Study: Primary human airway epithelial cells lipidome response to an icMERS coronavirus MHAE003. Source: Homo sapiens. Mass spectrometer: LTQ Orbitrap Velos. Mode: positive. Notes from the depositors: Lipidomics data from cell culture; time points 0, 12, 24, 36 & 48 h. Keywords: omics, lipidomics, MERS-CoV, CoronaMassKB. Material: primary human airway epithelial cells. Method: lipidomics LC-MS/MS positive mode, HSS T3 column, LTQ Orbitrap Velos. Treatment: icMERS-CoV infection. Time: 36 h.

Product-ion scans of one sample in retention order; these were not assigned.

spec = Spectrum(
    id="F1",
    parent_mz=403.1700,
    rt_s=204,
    peaks=[(123.085, 83), (137.147, 89), (181.147, 117), (195.177, 89), (197.185, 170), (199.117, 166), (211.244, 170), (255.239, 265), (271.196, 999), (329.296, 601), (371.321, 91), (385.224, 194), (386.336, 110), (394.681, 72)]
)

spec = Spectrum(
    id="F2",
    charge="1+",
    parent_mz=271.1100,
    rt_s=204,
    peaks=[(113.061, 41), (123.041, 111), (123.117, 43), (125.020, 78), (128.953, 999), (132.987, 74), (137.056, 89), (140.143, 179), (189.050, 73), (197.078, 452), (198.112, 59), (254.172, 48), (265.259, 38), (271.113, 601)]
)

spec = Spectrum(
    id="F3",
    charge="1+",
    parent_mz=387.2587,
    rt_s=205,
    peaks=[(105.069, 55), (123.042, 54), (164.914, 21), (171.149, 999), (181.083, 119), (183.062, 207), (195.099, 160), (255.119, 271), (295.713, 30), (306.030, 36), (309.998, 26), (313.161, 89), (345.133, 28), (350.335, 25)]
)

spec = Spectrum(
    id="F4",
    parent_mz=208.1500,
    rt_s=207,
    peaks=[(50.957, 80), (80.946, 136), (86.119, 518), (102.921, 555), (144.027, 116), (146.088, 999), (147.043, 92), (158.194, 141), (162.178, 85), (165.168, 237), (172.084, 85), (178.178, 358), (191.172, 159), (194.893, 96)]
)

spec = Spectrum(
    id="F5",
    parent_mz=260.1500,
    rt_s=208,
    peaks=[(123.112, 24), (139.161, 58), (155.181, 179), (169.176, 796), (170.165, 42), (179.225, 70), (183.196, 375), (197.244, 305), (203.143, 27), (217.259, 49), (224.998, 348), (229.289, 30), (230.010, 29), (243.305, 999)]
)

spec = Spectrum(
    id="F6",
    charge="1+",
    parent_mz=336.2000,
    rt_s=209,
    peaks=[(115.130, 155), (123.047, 494), (139.063, 93), (169.184, 81), (208.244, 91), (262.227, 84), (273.321, 154), (278.302, 77), (290.266, 151), (291.269, 456), (292.192, 83), (301.017, 306), (318.346, 999), (319.390, 414)]
)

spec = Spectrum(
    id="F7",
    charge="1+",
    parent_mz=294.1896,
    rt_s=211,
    peaks=[(101.102, 55), (112.087, 54), (124.121, 39), (133.178, 67), (143.178, 55), (178.178, 103), (209.120, 31), (210.133, 38), (219.247, 109), (231.203, 293), (236.208, 213), (250.194, 314), (258.964, 114), (276.326, 999)]
)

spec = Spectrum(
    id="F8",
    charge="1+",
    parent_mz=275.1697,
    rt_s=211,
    peaks=[(128.953, 999), (145.955, 98), (164.921, 138), (167.949, 87), (199.955, 91), (217.080, 119), (222.186, 93), (248.276, 85)]
)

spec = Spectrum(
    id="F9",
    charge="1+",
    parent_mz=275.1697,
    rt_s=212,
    peaks=[(59.084, 999), (131.053, 43), (146.155, 88), (149.176, 92), (161.850, 73), (175.079, 40), (191.141, 45), (212.141, 56), (227.285, 43), (239.172, 39), (240.210, 98), (243.215, 174), (257.280, 560), (258.256, 332)]
)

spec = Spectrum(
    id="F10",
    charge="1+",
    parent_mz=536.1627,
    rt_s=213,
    peaks=[(149.044, 487), (167.055, 180), (221.083, 101), (223.063, 98), (225.042, 33), (239.094, 62), (281.050, 553), (299.061, 999), (341.017, 63), (344.975, 214), (355.069, 26), (359.027, 158), (415.035, 444), (503.106, 31)]
)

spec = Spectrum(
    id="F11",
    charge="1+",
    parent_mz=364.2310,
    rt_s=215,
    peaks=[(115.156, 476), (139.040, 244), (149.027, 416), (150.058, 207), (151.959, 850), (185.201, 196), (209.215, 245), (248.309, 603), (267.730, 296), (300.746, 888), (321.760, 177), (328.339, 321), (334.269, 195), (347.329, 999)]
)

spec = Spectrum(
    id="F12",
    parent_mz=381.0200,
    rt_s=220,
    peaks=[(232.272, 40), (268.217, 24), (283.232, 41), (291.075, 66), (321.099, 32), (335.392, 137), (337.326, 28), (339.317, 30), (345.424, 49), (349.177, 27), (363.147, 999), (364.102, 174)]
)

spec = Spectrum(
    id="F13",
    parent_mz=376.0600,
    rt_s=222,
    peaks=[(341.167, 539), (358.321, 114), (359.173, 999), (359.777, 108)]
)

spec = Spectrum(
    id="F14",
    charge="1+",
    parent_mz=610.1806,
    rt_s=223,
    peaks=[(149.044, 616), (167.055, 200), (221.084, 479), (222.084, 322), (239.094, 332), (281.050, 282), (285.009, 999), (286.009, 793), (299.061, 437), (300.061, 446), (355.069, 736), (356.069, 986), (401.983, 283), (419.995, 201)]
)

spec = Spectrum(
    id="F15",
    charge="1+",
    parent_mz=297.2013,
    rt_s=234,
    peaks=[(195.158, 174), (227.164, 999), (227.792, 111), (265.242, 80), (279.269, 28)]
)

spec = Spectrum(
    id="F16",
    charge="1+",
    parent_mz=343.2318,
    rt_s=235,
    peaks=[(183.161, 258), (195.062, 170), (240.074, 160), (255.236, 975), (264.326, 101), (267.267, 207), (269.333, 902), (269.939, 86), (271.327, 117), (283.343, 999), (285.338, 552), (313.280, 423), (325.335, 697), (326.307, 639)]
)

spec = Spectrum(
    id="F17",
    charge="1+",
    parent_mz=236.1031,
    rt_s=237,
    peaks=[(97.128, 98), (150.138, 31), (160.131, 172), (178.151, 46), (219.194, 999), (220.072, 48)]
)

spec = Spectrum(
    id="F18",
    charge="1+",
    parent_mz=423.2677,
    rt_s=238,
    peaks=[(223.159, 200), (223.762, 26), (365.329, 25), (391.277, 116), (393.337, 37), (405.374, 109), (406.318, 27), (414.905, 999)]
)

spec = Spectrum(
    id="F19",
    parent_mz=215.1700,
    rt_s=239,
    peaks=[(74.108, 859), (99.135, 385), (101.141, 112), (123.164, 999), (137.120, 205), (138.156, 391), (139.144, 112), (155.125, 467), (156.178, 783), (157.149, 378), (181.193, 358), (183.182, 209), (197.182, 794), (198.113, 170)]
)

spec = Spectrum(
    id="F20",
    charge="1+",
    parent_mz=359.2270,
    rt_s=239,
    peaks=[(123.071, 35), (137.153, 45), (138.141, 33), (143.147, 999), (197.227, 60), (211.174, 92), (255.236, 41), (271.235, 75), (285.251, 106), (299.251, 44), (301.330, 34), (329.331, 61), (341.336, 112), (342.354, 226)]
)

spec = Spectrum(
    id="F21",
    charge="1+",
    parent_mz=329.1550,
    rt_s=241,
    peaks=[(95.046, 21), (123.041, 108), (125.021, 31), (137.057, 213), (138.065, 45), (165.052, 28), (181.083, 106), (183.062, 231), (195.098, 66), (197.078, 188), (239.088, 37), (255.120, 479), (297.122, 49), (329.156, 999)]
)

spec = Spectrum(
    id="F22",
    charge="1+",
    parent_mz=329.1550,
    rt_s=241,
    peaks=[(123.109, 111), (137.083, 273), (138.120, 72), (181.183, 204), (183.175, 349), (195.165, 181), (197.166, 372), (197.953, 38), (239.224, 106), (255.201, 999), (255.827, 121), (271.179, 78), (297.233, 174), (311.332, 98)]
)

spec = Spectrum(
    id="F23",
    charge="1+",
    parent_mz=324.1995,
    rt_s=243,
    peaks=[(169.205, 93), (208.171, 47), (209.218, 67), (210.146, 48), (221.248, 128), (239.269, 523), (240.248, 999), (261.291, 123), (279.336, 57), (280.193, 54), (292.269, 71), (296.308, 87), (306.348, 549), (307.381, 88)]
)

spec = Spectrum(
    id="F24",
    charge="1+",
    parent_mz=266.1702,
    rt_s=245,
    peaks=[(113.148, 64), (132.997, 51), (140.126, 91), (179.188, 64), (180.148, 218), (190.216, 49), (190.854, 62), (205.807, 76), (209.221, 518), (222.148, 64), (224.212, 61), (231.104, 112), (248.251, 999), (249.186, 334)]
)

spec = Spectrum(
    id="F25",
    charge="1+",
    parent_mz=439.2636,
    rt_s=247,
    peaks=[(106.915, 84), (151.072, 328), (163.072, 164), (183.069, 72), (183.098, 203), (195.098, 999), (227.124, 139), (313.138, 92), (327.077, 118), (343.148, 200), (365.160, 76), (375.179, 91), (377.134, 76), (383.142, 227)]
)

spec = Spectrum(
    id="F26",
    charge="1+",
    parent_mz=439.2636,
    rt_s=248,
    peaks=[(239.186, 38), (307.377, 79), (363.374, 119), (365.385, 49), (375.308, 999), (376.439, 38), (379.389, 80), (381.397, 146), (383.321, 83), (407.418, 569), (409.276, 892), (410.394, 44), (421.465, 201), (422.489, 51)]
)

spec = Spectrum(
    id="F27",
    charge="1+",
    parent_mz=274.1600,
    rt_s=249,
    peaks=[(239.208, 232), (257.187, 999), (257.793, 108)]
)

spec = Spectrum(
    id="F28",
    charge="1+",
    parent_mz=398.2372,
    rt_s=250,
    peaks=[(182.201, 205), (266.269, 201), (271.805, 82), (295.258, 179), (300.801, 130), (323.304, 84), (325.308, 75), (329.285, 400), (338.329, 387), (340.343, 108), (363.296, 999), (366.407, 80), (380.356, 671), (381.322, 348)]
)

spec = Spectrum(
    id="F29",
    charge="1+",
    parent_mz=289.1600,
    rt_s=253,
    peaks=[(95.009, 818), (111.069, 860), (200.135, 999), (202.179, 998), (240.095, 815)]
)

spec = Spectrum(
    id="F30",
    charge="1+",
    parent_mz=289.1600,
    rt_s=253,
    peaks=[(101.989, 63), (140.074, 86), (205.204, 58), (212.837, 84), (213.965, 58), (215.223, 170), (232.276, 79), (244.306, 778), (247.247, 109), (257.254, 250), (257.883, 100), (271.328, 793), (272.265, 999), (273.171, 132)]
)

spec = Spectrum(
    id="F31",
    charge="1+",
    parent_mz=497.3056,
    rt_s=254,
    peaks=[(165.212, 97), (195.110, 301), (239.201, 122), (271.208, 463), (281.246, 94), (315.167, 115), (421.380, 67), (433.363, 93), (437.346, 67), (439.444, 118), (465.334, 999), (479.269, 206), (488.363, 291), (488.980, 117)]
)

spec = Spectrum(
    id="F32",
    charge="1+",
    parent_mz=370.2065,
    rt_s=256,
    peaks=[(89.099, 62), (133.047, 81), (177.134, 152), (221.190, 64), (265.286, 254), (353.331, 999), (354.070, 41)]
)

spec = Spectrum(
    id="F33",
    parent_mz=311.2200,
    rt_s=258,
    peaks=[(140.143, 175), (151.072, 704), (165.088, 679), (181.083, 40), (195.098, 837), (197.114, 333), (209.114, 165), (211.130, 38), (233.150, 93), (237.109, 68), (241.140, 999), (251.161, 133), (253.141, 75), (311.216, 565)]
)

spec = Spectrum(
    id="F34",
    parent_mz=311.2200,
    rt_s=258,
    peaks=[(151.148, 27), (165.198, 24), (193.237, 31), (195.217, 52), (197.231, 123), (239.288, 54), (241.306, 999), (251.304, 63), (253.309, 50), (265.319, 26), (293.320, 112), (294.344, 42)]
)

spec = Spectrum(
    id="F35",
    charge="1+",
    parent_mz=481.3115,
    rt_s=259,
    peaks=[(123.089, 54), (157.054, 124), (353.333, 67), (369.366, 300), (387.292, 242), (393.415, 49), (405.293, 300), (407.433, 44), (423.380, 161), (449.440, 81), (462.401, 69), (463.459, 297), (464.494, 167), (472.950, 999)]
)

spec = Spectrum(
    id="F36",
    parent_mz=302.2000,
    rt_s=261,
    peaks=[(99.115, 187), (164.084, 20), (165.208, 41), (179.172, 271), (185.847, 21), (209.236, 28), (227.207, 113), (239.282, 999), (240.025, 35), (257.248, 325), (258.005, 44), (267.332, 120), (285.266, 315), (286.101, 23)]
)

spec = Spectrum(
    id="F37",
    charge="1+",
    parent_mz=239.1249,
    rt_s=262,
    peaks=[(163.167, 999), (179.208, 21), (181.145, 26), (207.216, 23), (209.212, 196), (221.212, 163), (222.196, 26)]
)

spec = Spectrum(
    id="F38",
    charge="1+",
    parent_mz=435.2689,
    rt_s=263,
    peaks=[(293.258, 640), (323.145, 257), (341.301, 293), (359.351, 272), (361.311, 331), (363.426, 232), (372.361, 345), (377.434, 505), (390.378, 305), (399.344, 229), (403.319, 470), (417.469, 999), (418.423, 245), (426.915, 526)]
)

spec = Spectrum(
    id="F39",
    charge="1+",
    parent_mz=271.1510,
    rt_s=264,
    peaks=[(163.072, 990), (165.088, 188), (195.098, 999), (197.078, 23), (241.140, 40), (271.150, 105)]
)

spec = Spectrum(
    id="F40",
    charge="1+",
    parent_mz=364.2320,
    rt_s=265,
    peaks=[(99.049, 300), (115.120, 426), (123.075, 909), (125.028, 142), (131.087, 194), (145.190, 187), (181.140, 408), (215.207, 234), (269.296, 379), (278.282, 224), (302.754, 303), (321.113, 378), (348.378, 999), (349.323, 291)]
)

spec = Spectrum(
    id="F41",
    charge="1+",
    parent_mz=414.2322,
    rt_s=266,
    peaks=[(89.102, 45), (133.111, 146), (177.190, 81), (221.221, 177), (265.266, 67), (309.278, 227), (353.267, 48), (396.485, 76), (397.332, 999), (398.083, 62)]
)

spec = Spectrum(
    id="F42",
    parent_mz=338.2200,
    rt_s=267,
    peaks=[(99.084, 81), (115.063, 621), (123.119, 501), (185.002, 78), (236.208, 214), (263.852, 53), (278.268, 131), (279.334, 55), (291.740, 62), (294.292, 49), (303.074, 221), (306.351, 107), (310.279, 76), (320.285, 999)]
)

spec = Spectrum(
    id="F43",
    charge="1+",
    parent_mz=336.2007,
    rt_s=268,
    peaks=[(121.158, 62), (123.157, 618), (139.167, 112), (172.978, 67), (189.155, 46), (201.209, 230), (231.292, 46), (243.235, 222), (251.134, 192), (255.129, 63), (261.300, 66), (283.321, 50), (291.046, 328), (319.381, 999)]
)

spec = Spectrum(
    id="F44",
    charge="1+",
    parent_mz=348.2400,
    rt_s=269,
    peaks=[(113.064, 511), (123.081, 155), (127.089, 175), (139.106, 194), (157.042, 106), (167.120, 331), (185.138, 337), (235.186, 188), (251.280, 230), (267.210, 116), (285.215, 999), (303.312, 118), (330.312, 568), (331.229, 165)]
)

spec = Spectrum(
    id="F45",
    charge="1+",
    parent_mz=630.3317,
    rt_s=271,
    peaks=[(199.142, 27), (243.240, 31), (261.186, 26), (287.304, 29), (305.351, 49), (331.269, 39), (349.294, 55), (375.325, 26), (393.319, 52), (437.350, 104), (481.426, 63), (525.427, 164), (595.504, 37), (613.474, 999)]
)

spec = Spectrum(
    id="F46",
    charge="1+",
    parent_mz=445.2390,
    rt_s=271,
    peaks=[(122.995, 88), (137.068, 131), (181.097, 317), (195.148, 714), (237.245, 124), (239.200, 177), (253.240, 762), (255.199, 86), (311.298, 389), (313.273, 425), (371.318, 999), (385.336, 84), (427.458, 85), (429.208, 402)]
)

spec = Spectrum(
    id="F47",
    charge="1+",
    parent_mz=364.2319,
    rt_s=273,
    peaks=[(113.128, 401), (123.161, 389), (169.187, 236), (193.240, 264), (196.239, 262), (233.255, 999), (235.282, 237), (265.228, 324), (289.319, 710), (293.327, 274), (320.324, 398), (329.307, 291), (333.408, 358), (348.297, 477)]
)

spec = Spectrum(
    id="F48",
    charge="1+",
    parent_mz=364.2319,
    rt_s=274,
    peaks=[(95.083, 225), (113.076, 611), (115.089, 798), (123.146, 800), (125.068, 275), (169.110, 999), (171.223, 165), (183.196, 206), (233.218, 185), (251.286, 968), (283.318, 201), (290.332, 669), (301.340, 691), (319.203, 355)]
)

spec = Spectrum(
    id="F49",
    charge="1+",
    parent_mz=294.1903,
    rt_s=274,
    peaks=[(99.093, 323), (131.159, 239), (154.166, 137), (157.004, 170), (173.197, 322), (193.206, 176), (193.832, 184), (219.265, 91), (231.224, 581), (238.209, 116), (241.192, 229), (249.288, 382), (265.272, 135), (277.197, 999)]
)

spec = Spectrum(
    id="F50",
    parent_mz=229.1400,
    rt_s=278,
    peaks=[(98.975, 479), (99.092, 766), (106.911, 536), (109.065, 782), (109.101, 999), (151.075, 604), (151.123, 513), (155.068, 520), (187.112, 688), (193.122, 862), (201.125, 632), (208.138, 496), (211.135, 901), (212.135, 710)]
)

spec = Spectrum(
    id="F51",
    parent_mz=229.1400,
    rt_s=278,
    peaks=[(123.021, 24), (138.909, 29), (140.072, 21), (155.189, 66), (156.950, 26), (165.200, 25), (169.173, 113), (182.185, 44), (183.233, 377), (195.043, 27), (211.266, 999)]
)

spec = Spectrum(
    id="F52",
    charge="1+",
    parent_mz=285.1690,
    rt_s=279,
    peaks=[(123.068, 112), (139.143, 78), (167.086, 132), (197.150, 179), (211.245, 108), (225.203, 123), (239.260, 392), (243.304, 96), (249.286, 118), (253.317, 999), (267.264, 770), (268.214, 113), (269.302, 66), (270.264, 132)]
)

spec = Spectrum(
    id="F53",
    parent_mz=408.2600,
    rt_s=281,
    peaks=[(97.091, 228), (99.102, 259), (113.119, 179), (123.071, 370), (125.161, 122), (157.198, 165), (305.326, 125), (311.389, 291), (327.276, 379), (334.340, 162), (345.308, 782), (363.334, 290), (390.375, 999), (391.310, 151)]
)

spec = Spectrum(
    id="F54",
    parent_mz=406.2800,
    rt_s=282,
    peaks=[(97.127, 112), (123.125, 180), (155.123, 200), (157.078, 139), (167.139, 247), (225.185, 202), (291.312, 156), (304.244, 999), (309.260, 810), (325.259, 977), (342.690, 138), (343.305, 888), (388.358, 461), (389.298, 245)]
)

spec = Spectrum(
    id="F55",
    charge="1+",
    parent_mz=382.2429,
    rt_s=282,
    peaks=[(99.114, 68), (101.116, 106), (123.142, 207), (139.150, 53), (140.163, 573), (141.095, 79), (289.313, 88), (308.384, 149), (318.393, 54), (319.333, 101), (337.281, 166), (347.390, 58), (364.375, 999), (365.434, 330)]
)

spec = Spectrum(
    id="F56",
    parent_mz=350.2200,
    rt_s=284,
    peaks=[(113.107, 180), (115.106, 79), (123.141, 79), (129.084, 130), (131.135, 78), (173.159, 74), (186.967, 117), (220.226, 423), (237.165, 64), (269.230, 246), (293.186, 71), (305.234, 345), (332.408, 999), (333.387, 452)]
)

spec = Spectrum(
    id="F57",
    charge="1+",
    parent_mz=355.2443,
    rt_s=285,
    peaks=[(165.126, 74), (195.141, 518), (195.830, 25), (209.145, 38), (241.260, 999), (247.261, 24), (277.274, 155), (285.230, 792), (309.292, 66), (319.338, 22), (323.388, 89), (337.324, 80)]
)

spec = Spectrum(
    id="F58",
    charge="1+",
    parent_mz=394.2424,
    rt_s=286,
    peaks=[(95.126, 31), (97.081, 55), (123.074, 53), (125.106, 43), (139.113, 46), (209.188, 173), (233.205, 41), (295.207, 42), (313.345, 54), (331.208, 112), (359.349, 32), (363.394, 63), (376.418, 331), (377.333, 999)]
)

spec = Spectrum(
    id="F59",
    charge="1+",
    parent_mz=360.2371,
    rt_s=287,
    peaks=[(169.126, 96), (197.226, 177), (211.141, 100), (229.256, 101), (255.224, 136), (269.232, 114), (271.284, 171), (287.334, 245), (298.288, 865), (315.207, 259), (316.275, 999), (329.256, 140), (343.331, 290), (344.354, 251)]
)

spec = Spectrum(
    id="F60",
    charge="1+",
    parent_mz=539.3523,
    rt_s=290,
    peaks=[(123.023, 188), (137.128, 50), (157.056, 98), (181.199, 282), (215.159, 773), (409.233, 127), (411.389, 81), (427.304, 150), (445.330, 651), (463.348, 999), (481.372, 327), (506.265, 180), (521.659, 202), (522.346, 335)]
)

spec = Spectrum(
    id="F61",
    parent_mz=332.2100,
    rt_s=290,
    peaks=[(123.125, 100), (125.123, 44), (167.206, 68), (209.162, 41), (211.237, 187), (251.297, 86), (269.227, 962), (269.930, 57), (286.348, 74), (287.265, 549), (297.267, 252), (300.350, 53), (314.325, 275), (315.223, 999)]
)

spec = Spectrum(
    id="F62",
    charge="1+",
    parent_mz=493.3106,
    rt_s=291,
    peaks=[(255.247, 145), (267.265, 191), (271.304, 201), (287.335, 298), (345.337, 189), (399.465, 410), (417.462, 434), (419.453, 661), (433.473, 228), (435.437, 676), (447.506, 149), (460.479, 154), (461.411, 347), (475.575, 999)]
)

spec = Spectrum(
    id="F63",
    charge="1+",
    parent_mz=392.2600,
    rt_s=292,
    peaks=[(99.102, 339), (111.147, 237), (113.024, 445), (115.083, 250), (123.028, 439), (141.058, 182), (171.145, 220), (295.342, 418), (311.256, 601), (329.285, 999), (347.385, 275), (357.272, 316), (374.334, 694), (375.311, 217)]
)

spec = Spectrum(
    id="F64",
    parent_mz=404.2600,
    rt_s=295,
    peaks=[(123.136, 143), (169.146, 122), (183.057, 102), (223.202, 102), (255.279, 117), (283.220, 111), (301.257, 119), (307.331, 160), (323.299, 190), (330.355, 210), (341.336, 999), (359.328, 248), (386.390, 272), (387.336, 239)]
)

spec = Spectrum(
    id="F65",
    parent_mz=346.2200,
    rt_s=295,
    peaks=[(109.136, 91), (111.120, 77), (137.101, 63), (155.117, 89), (183.092, 176), (243.145, 129), (265.324, 118), (272.319, 128), (283.211, 999), (283.824, 65), (301.281, 643), (311.364, 149), (328.334, 340), (329.248, 391)]
)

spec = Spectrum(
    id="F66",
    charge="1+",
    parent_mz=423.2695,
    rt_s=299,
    peaks=[(99.134, 132), (197.098, 93), (219.252, 84), (326.373, 157), (335.363, 91), (347.352, 999), (348.116, 62), (360.416, 213), (365.334, 848), (377.390, 67), (387.366, 109), (388.480, 75), (391.400, 113), (406.490, 87)]
)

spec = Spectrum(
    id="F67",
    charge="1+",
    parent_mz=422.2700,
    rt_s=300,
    peaks=[(101.133, 99), (111.114, 247), (113.098, 297), (115.137, 121), (125.102, 306), (127.143, 267), (325.384, 478), (341.213, 179), (348.411, 215), (359.409, 540), (376.321, 171), (377.409, 878), (404.411, 999), (405.421, 120)]
)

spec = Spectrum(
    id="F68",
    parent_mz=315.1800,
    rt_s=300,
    peaks=[(163.072, 999), (177.088, 140), (207.098, 127), (209.114, 93), (239.125, 421)]
)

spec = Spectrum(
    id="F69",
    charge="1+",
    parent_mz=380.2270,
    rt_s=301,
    peaks=[(97.075, 246), (99.100, 141), (115.103, 263), (123.106, 390), (124.952, 158), (267.312, 164), (292.363, 130), (299.333, 114), (317.310, 249), (327.337, 157), (335.351, 336), (345.263, 393), (362.310, 999), (363.285, 382)]
)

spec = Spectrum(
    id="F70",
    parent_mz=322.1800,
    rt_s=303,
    peaks=[(97.128, 120), (111.134, 94), (127.053, 108), (167.169, 154), (233.280, 132), (276.332, 140), (277.299, 404), (280.270, 93), (287.260, 999), (290.295, 173), (303.288, 102), (304.300, 860), (305.309, 458), (307.328, 109)]
)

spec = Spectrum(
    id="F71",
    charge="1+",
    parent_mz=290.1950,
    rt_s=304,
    peaks=[(113.099, 65), (149.147, 43), (159.163, 49), (169.159, 65), (203.833, 46), (226.742, 41), (228.027, 193), (228.910, 68), (233.258, 417), (246.309, 74), (255.295, 144), (256.305, 60), (273.303, 999), (274.336, 228)]
)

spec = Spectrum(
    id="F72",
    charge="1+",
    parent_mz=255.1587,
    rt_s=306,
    peaks=[(74.073, 49), (113.136, 43), (137.168, 58), (138.135, 196), (177.183, 51), (181.190, 52), (182.984, 58), (195.168, 495), (195.943, 65), (197.243, 107), (199.167, 40), (222.228, 120), (223.217, 169), (237.266, 999)]
)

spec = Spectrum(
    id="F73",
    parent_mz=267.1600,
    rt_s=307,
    peaks=[(123.080, 211), (127.032, 93), (140.133, 51), (169.145, 114), (193.164, 68), (203.257, 41), (207.168, 79), (209.177, 318), (221.172, 95), (225.277, 41), (231.214, 142), (235.160, 96), (239.277, 37), (249.221, 999)]
)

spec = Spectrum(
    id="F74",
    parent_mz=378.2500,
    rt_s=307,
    peaks=[(97.065, 999), (99.080, 607), (101.059, 717), (103.952, 406), (104.001, 422), (111.080, 505), (123.080, 606), (125.060, 444), (185.104, 413), (204.134, 419), (233.193, 441), (337.997, 401), (340.988, 409)]
)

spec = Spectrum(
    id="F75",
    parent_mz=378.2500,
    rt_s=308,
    peaks=[(97.129, 217), (99.112, 705), (111.125, 223), (123.073, 377), (125.099, 179), (141.124, 172), (157.191, 213), (183.169, 146), (290.279, 204), (315.238, 426), (333.316, 999), (343.300, 446), (360.335, 670), (361.235, 231)]
)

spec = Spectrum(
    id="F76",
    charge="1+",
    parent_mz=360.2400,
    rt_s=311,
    peaks=[(97.047, 90), (99.117, 100), (123.134, 102), (125.088, 127), (139.082, 114), (187.216, 69), (197.072, 65), (239.181, 122), (279.327, 120), (297.264, 664), (315.235, 999), (325.403, 102), (342.344, 155), (343.253, 204)]
)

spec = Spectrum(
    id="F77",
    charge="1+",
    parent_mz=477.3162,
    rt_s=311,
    peaks=[(255.145, 399), (269.235, 378), (271.178, 565), (285.316, 290), (329.265, 584), (345.322, 560), (367.326, 284), (383.322, 422), (385.324, 281), (401.319, 538), (403.290, 969), (445.416, 482), (459.443, 999), (460.358, 528)]
)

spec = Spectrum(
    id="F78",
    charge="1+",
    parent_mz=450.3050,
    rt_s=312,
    peaks=[(99.071, 269), (113.071, 246), (123.112, 775), (137.101, 215), (141.038, 293), (181.168, 221), (329.285, 491), (353.325, 304), (369.347, 630), (387.402, 999), (405.386, 629), (415.470, 272), (432.348, 691), (433.412, 237)]
)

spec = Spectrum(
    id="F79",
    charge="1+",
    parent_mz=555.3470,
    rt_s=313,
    peaks=[(123.155, 221), (157.098, 168), (181.177, 166), (215.179, 200), (409.390, 138), (427.465, 148), (443.503, 165), (461.441, 349), (479.419, 999), (495.446, 170), (497.433, 666), (523.523, 217), (537.534, 400), (538.467, 127)]
)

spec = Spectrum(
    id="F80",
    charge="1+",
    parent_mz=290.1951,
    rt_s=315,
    peaks=[(141.140, 30), (152.961, 26), (169.190, 365), (171.119, 999), (185.185, 37), (189.075, 32), (191.237, 70), (209.184, 197), (209.960, 20), (227.205, 204), (255.281, 127), (273.238, 460)]
)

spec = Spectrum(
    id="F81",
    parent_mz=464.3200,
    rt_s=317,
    peaks=[(123.113, 216), (155.150, 184), (157.121, 136), (171.184, 164), (367.349, 214), (383.247, 819), (400.750, 210), (401.393, 999), (406.494, 153), (419.472, 620), (429.416, 177), (432.330, 187), (446.420, 832), (447.363, 756)]
)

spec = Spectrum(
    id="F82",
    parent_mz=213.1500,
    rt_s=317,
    peaks=[(107.125, 76), (114.081, 33), (119.083, 35), (123.858, 32), (131.956, 29), (139.957, 86), (141.160, 177), (150.845, 32), (167.218, 999), (169.219, 77), (175.002, 36), (186.065, 368)]
)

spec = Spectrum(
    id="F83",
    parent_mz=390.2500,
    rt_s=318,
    peaks=[(97.130, 139), (123.058, 182), (137.133, 107), (151.151, 103), (169.175, 126), (209.200, 177), (306.140, 207), (309.301, 232), (327.225, 999), (345.300, 577), (355.339, 265), (360.364, 139), (372.321, 712), (373.267, 578)]
)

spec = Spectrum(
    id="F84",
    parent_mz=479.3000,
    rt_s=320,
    peaks=[(366.255, 164), (367.446, 144), (403.437, 385), (405.439, 181), (416.419, 496), (421.362, 760), (434.409, 194), (443.432, 167), (447.448, 200), (450.495, 136), (460.508, 267), (461.467, 999), (462.387, 232), (470.862, 207)]
)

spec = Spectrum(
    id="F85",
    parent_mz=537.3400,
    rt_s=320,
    peaks=[(149.045, 549), (150.043, 97), (167.055, 150), (223.063, 104), (281.050, 476), (282.051, 497), (299.061, 946), (300.062, 999), (344.975, 85), (345.976, 116), (360.030, 178), (415.036, 236), (416.036, 732), (504.106, 192)]
)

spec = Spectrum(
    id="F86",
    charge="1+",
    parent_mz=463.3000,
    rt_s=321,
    peaks=[(270.323, 79), (369.249, 180), (379.183, 76), (399.400, 112), (400.392, 374), (401.396, 395), (403.468, 131), (405.499, 295), (407.346, 79), (422.944, 120), (431.329, 999), (446.331, 494), (447.038, 73), (454.890, 84)]
)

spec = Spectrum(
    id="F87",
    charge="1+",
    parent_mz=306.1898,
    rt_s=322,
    peaks=[(113.097, 129), (115.039, 112), (187.210, 83), (210.231, 83), (218.278, 65), (243.233, 199), (248.233, 62), (255.300, 71), (260.223, 103), (261.055, 158), (271.282, 102), (287.277, 83), (288.295, 999), (289.190, 584)]
)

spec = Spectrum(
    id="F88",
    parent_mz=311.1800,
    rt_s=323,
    peaks=[(109.109, 41), (137.162, 39), (151.130, 39), (153.180, 71), (165.155, 59), (179.175, 38), (193.232, 56), (195.174, 66), (251.261, 217), (265.318, 101), (275.332, 204), (279.245, 107), (293.326, 999), (294.265, 106)]
)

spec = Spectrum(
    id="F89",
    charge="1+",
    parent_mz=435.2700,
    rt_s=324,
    peaks=[(123.143, 100), (183.029, 115), (253.226, 399), (254.956, 87), (323.150, 174), (339.797, 90), (365.438, 140), (372.396, 257), (377.452, 154), (399.466, 157), (400.459, 149), (403.417, 999), (417.467, 637), (418.404, 381)]
)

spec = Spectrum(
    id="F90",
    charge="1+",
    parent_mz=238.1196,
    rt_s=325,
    peaks=[(124.161, 143), (161.013, 49), (168.107, 34), (174.203, 38), (178.213, 65), (180.175, 999), (181.048, 98), (192.232, 70), (195.238, 124), (196.253, 69), (206.220, 62), (219.276, 266), (220.260, 607), (221.267, 189)]
)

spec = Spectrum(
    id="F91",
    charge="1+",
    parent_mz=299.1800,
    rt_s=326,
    peaks=[(74.072, 20), (138.168, 41), (169.193, 110), (171.123, 78), (199.991, 21), (239.297, 76), (253.249, 343), (254.214, 172), (263.329, 155), (268.288, 21), (281.327, 999)]
)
